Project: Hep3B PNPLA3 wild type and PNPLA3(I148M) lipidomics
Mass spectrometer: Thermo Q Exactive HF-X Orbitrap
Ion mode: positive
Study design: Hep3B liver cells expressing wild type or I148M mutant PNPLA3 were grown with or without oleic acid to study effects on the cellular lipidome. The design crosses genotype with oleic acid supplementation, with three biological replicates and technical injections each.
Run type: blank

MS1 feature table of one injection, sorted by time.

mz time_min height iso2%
926.8090 20.35 1.6e5 -
633.6347 20.35 1.6e5 -
674.6990 20.35 1.4e5 -
1507.9139 20.37 4.2e5 -
607.3911 20.37 1.7e5 -
452.3578 20.40 1.4e5 -
677.6620 20.41 1.4e5 -
567.4773 20.43 2.6e5 -
730.6836 20.43 2.2e5 -
233.0782 20.43 1.6e5 -
705.6932 20.43 1.6e5 -
878.6404 20.43 1.4e5 -
311.2945 20.44 1.5e5 -
1544.9238 20.46 3.4e5 -
775.7108 20.46 1.8e5 -
261.0657 20.46 1.4e5 -
774.6713 20.47 1.6e5 -
266.1384 20.47 1.4e5 -
745.7548 20.49 2.2e5 -
862.7853 20.52 5.1e5 29
965.8633 20.52 1.5e5 -
731.6590 20.52 1.5e5 -
1582.4346 20.53 6.2e5 -
1586.4305 20.53 3.0e5 -
701.6902 20.53 2.2e5 -
816.7165 20.55 2.1e5 -
815.7096 20.55 2.0e5 -
647.6249 20.55 1.5e5 -
239.1277 20.56 1.6e5 -
675.7012 20.56 1.4e5 -
1618.9430 20.61 3.1e5 -
271.1689 20.61 1.4e5 -
708.4933 20.64 1.5e5 -
815.7796 20.64 1.5e5 -
731.6603 20.64 1.4e5 -
1042.9418 20.65 1.7e5 -
1656.4521 20.69 5.1e5 -
954.8336 20.70 1.9e5 -
927.9186 20.70 1.7e5 -
929.8273 20.71 6.1e5 -
958.8421 20.71 4.0e5 -
923.7457 20.71 3.6e5 -
955.9511 20.71 2.3e5 -
1012.9179 20.71 1.4e5 -
603.5339 20.73 5.6e5 -
701.5468 20.73 2.3e5 -
932.8271 20.74 5.7e5 -
897.7295 20.74 4.4e5 -
231.1590 20.74 2.3e5 -
291.2527 20.74 2.1e5 -
731.7211 20.74 2.0e5 -
577.5183 20.76 7.0e5 -
1693.4630 20.76 6.8e5 -
313.2735 20.76 2.5e5 -
294.2425 20.76 1.7e5 -
500.1675 20.76 1.6e5 -
214.2144 20.77 5.2e5 -
432.2799 20.77 2.9e5 -
269.2472 20.77 2.5e5 -
733.5499 20.77 2.5e5 -
661.6659 20.77 2.0e5 -
679.6346 20.79 6.3e5 -
865.7976 20.79 5.1e5 -
937.8968 20.79 4.9e5 -
1636.4603 20.79 4.7e5 -
1006.8598 20.79 4.2e5 -
442.3370 20.79 4.0e5 -
318.3000 20.79 3.4e5 -
362.9259 20.79 3.0e5 -
202.1799 20.79 2.9e5 -
649.6587 20.79 2.4e5 -
206.4445 20.79 2.4e5 -
302.7932 20.79 2.3e5 -
736.5420 20.79 2.3e5 -
732.6609 20.79 2.2e5 -
983.9694 20.79 2.0e5 -
374.3015 20.79 1.9e5 -
212.1641 20.79 1.8e5 -
539.3116 20.79 1.8e5 -
311.2574 20.79 1.7e5 -
287.0804 20.79 1.6e5 -
533.5406 20.79 1.5e5 -
247.1042 20.79 1.5e5 -
214.2178 20.80 7.0e5 -
936.8935 20.80 4.7e5 -
740.5771 20.80 3.8e5 -
206.1888 20.80 3.4e5 -
302.7896 20.80 2.6e5 -
717.7233 20.80 2.6e5 -
230.2477 20.80 2.5e5 -
759.7522 20.80 2.5e5 -
831.7732 20.80 2.5e5 -
704.6595 20.80 2.3e5 -
418.3312 20.80 2.2e5 -
283.2823 20.80 2.1e5 -
280.0965 20.80 2.1e5 -
261.0655 20.80 2.1e5 -
587.5492 20.80 1.8e5 -
476.3059 20.80 1.8e5 -
309.2268 20.80 1.7e5 -
719.6166 20.80 1.5e5 -
380.3368 20.82 4.4e5 -
579.5345 20.82 3.9e5 -
523.4718 20.82 3.4e5 -
940.8524 20.82 3.2e5 -
673.6957 20.82 3.2e5 -
338.2664 20.82 2.1e5 -
800.7231 20.82 2.0e5 -
206.1022 20.82 1.7e5 -
1730.4732 20.83 6.1e5 -
452.3215 20.83 2.7e5 -
646.6321 20.83 2.0e5 -
316.2844 20.83 1.7e5 -
239.1274 20.83 1.5e5 -
954.8343 20.85 3.2e5 -
388.3419 20.85 1.8e5 -
908.9733 20.86 2.0e5 -
247.0924 20.86 1.7e5 -
1767.4825 20.89 5.5e5 -
759.7151 20.89 1.7e5 -
284.2947 20.89 1.6e5 -
758.2209 20.89 1.5e5 -
708.4950 20.89 1.5e5 -
573.2954 20.89 1.4e5 -
701.6902 20.91 2.5e5 -
773.6889 20.91 1.4e5 -
693.6869 20.92 2.1e5 -
409.3705 20.94 1.7e5 -
1804.9915 20.95 6.3e5 -
1804.4942 20.95 5.9e5 -
1808.9880 20.95 3.8e5 -
595.5088 20.95 1.9e5 -
283.2629 20.95 1.5e5 -
1809.4877 20.97 2.1e5 -
745.7555 20.97 1.6e5 -
674.6989 20.97 1.5e5 -
890.8164 20.98 2.3e5 -
710.6929 20.98 1.4e5 -
891.8191 21.00 2.1e5 -
233.1535 21.00 1.5e5 -
1842.0011 21.01 8.0e5 -
864.8003 21.01 5.7e5 -
1845.9963 21.01 2.8e5 -
968.7692 21.03 2.7e5 -
1268.1429 21.03 1.7e5 -
866.8073 21.03 1.7e5 -
1042.9417 21.03 1.7e5 -
843.7410 21.04 2.5e5 -
233.0783 21.04 1.8e5 -
957.9591 21.04 1.5e5 -
267.1950 21.04 1.4e5 -
272.1548 21.06 1.8e5 -
1879.5089 21.07 7.7e5 -
1878.5119 21.07 3.0e5 -
701.6902 21.07 2.3e5 -
453.3973 21.07 1.9e5 -
521.5069 21.07 1.6e5 -
525.4698 21.09 1.6e5 -
815.7789 21.09 1.4e5 -
237.1848 21.09 1.4e5 -
714.6577 21.10 4.1e5 -
567.5729 21.10 1.4e5 -
721.5849 21.12 1.8e5 -
757.7875 21.12 1.7e5 -
701.6764 21.12 1.5e5 -
689.6973 21.12 1.5e5 -
579.5143 21.12 1.5e5 -
423.4194 21.12 1.4e5 -
1916.0198 21.13 6.0e5 -
539.4466 21.13 2.8e5 -
701.5469 21.13 2.5e5 -
880.9410 21.13 1.5e5 -
549.4812 21.15 1.7e5 -
623.5401 21.15 1.6e5 -
353.2489 21.15 1.6e5 -
987.8870 21.15 1.5e5 -
211.1693 21.16 1.6e5 -
820.5983 21.16 1.5e5 -
1953.5277 21.18 5.0e5 -
1953.0294 21.18 4.5e5 -
791.5911 21.18 1.5e5 -
251.1490 21.19 1.7e5 -
909.7852 21.21 3.8e5 -
937.0051 21.21 1.6e5 -
1550.4202 21.22 4.9e5 -
1251.1634 21.22 2.3e5 -
303.1800 21.22 2.1e5 -
400.2538 21.22 1.5e5 -
1992.5339 21.24 6.0e5 -
674.6190 21.24 4.8e5 -
883.7705 21.24 3.8e5 -
478.3161 21.24 1.8e5 -
214.2159 21.25 7.4e5 -
682.5974 21.25 3.3e5 -
775.7105 21.25 3.0e5 -
711.6397 21.25 1.8e5 -
619.5944 21.25 1.5e5 -
399.2503 21.27 7.4e5 -
204.0978 21.27 6.1e5 -
408.3681 21.27 6.1e5 -
